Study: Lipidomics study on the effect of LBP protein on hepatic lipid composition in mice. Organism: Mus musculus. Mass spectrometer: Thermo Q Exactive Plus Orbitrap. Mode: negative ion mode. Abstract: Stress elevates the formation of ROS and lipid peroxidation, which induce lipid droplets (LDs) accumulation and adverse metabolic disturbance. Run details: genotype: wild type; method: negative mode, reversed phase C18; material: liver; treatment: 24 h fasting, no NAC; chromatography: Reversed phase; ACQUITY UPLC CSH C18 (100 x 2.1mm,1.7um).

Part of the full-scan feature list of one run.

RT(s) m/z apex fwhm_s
156 592.2663 1.1e5 17
156 741.5484 1.1e5 8
156 455.0975 1.0e5 8
156 453.0972 9.2e4 5
156 398.1135 9.0e4 5
156 440.8885 8.5e4 7
158 497.3958 3.0e5 10
158 398.2727 1.8e5 14
158 249.9776 1.4e5 25
158 826.4873 1.2e5 17
158 435.2954 1.1e5 9
158 420.1457 8.7e4 5
158 556.3778 8.5e4 8
159 638.3648 8.8e5 9
159 399.2540 4.4e5 11
159 403.2813 2.6e5 9
159 488.3145 2.6e5 12
159 393.1375 2.5e5 9
159 340.2860 2.3e5 14
159 428.3176 2.2e5 5
159 556.3408 1.1e5 12
160 464.1506 6.3e5 10
160 704.3371 4.6e5 12
160 328.2764 4.1e5 14
160 406.1451 3.7e5 11
160 766.3085 1.9e5 9
160 1001.6574 1.5e5 12
162 394.2576 7.5e5 11
162 568.4044 7.1e5 12
162 485.3274 6.8e5 13
162 698.3196 4.0e5 12
162 633.4921 2.8e5 9
162 339.2328 2.7e5 10
162 1063.6962 2.6e5 10
162 206.9722 2.0e5 43
162 446.2888 2.0e5 9
162 518.2888 1.6e5 11
162 380.1659 1.4e5 12
162 242.1759 1.2e5 27
162 201.1126 1.0e5 29
163 642.3627 6.8e5 16
163 704.3749 6.7e5 7
163 1159.7139 5.8e5 9
163 461.3115 4.0e5 10
163 558.3338 3.2e5 10
163 294.1789 2.9e5 19
163 1135.7142 1.3e5 7
163 849.6338 1.3e5 7
164 568.6019 3.6e5 9
164 452.3071 2.7e5 14
164 652.3239 2.6e5 10
164 216.9968 1.8e5 31
164 682.3407 1.5e5 10
164 497.3305 1.2e5 7
164 419.2567 1.2e5 14
166 395.2203 1.3e6 8
166 539.3533 8.7e5 8
166 476.3174 7.5e5 12
166 323.2593 6.8e5 12
166 1615.0890 4.2e5 8
166 494.2881 3.8e5 6
166 475.1634 3.8e5 6
166 277.1226 2.5e5 10
166 677.4565 2.0e5 5
167 568.2784 2.8e5 9
168 472.1556 1.3e6 13
168 283.2430 7.7e5 10
168 373.2383 5.1e5 9
168 456.1616 3.5e5 15
168 457.1910 3.0e5 6
169 443.1534 5.4e5 10
169 1071.6624 3.6e5 8
169 1020.6707 3.5e5 5
169 446.1327 3.5e5 10
169 779.5950 3.4e5 5
169 850.5973 3.4e5 8
169 540.3541 2.5e5 12
171 738.3963 1.7e6 13
171 425.1641 8.5e5 12
171 907.6185 7.7e5 7
171 833.6033 6.0e5 7
171 419.3014 5.6e5 8
171 725.3828 5.0e5 5
171 579.2273 3.5e5 10
171 462.1275 3.0e5 10
171 505.1139 3.0e5 13
171 752.3964 2.6e5 14
171 215.1284 1.9e5 50
172 283.2641 1.6e6 18
172 867.5910 1.4e6 10
172 298.2467 1.0e6 18
172 480.1292 5.2e5 9
172 1484.9892 4.5e5 9
172 463.2883 3.4e5 9
172 512.1716 2.7e5 8
172 452.2112 2.4e5 9
172 481.5064 2.1e5 5
172 939.5484 2.0e5 8
172 504.1157 1.6e5 9
173 563.2331 2.4e5 10
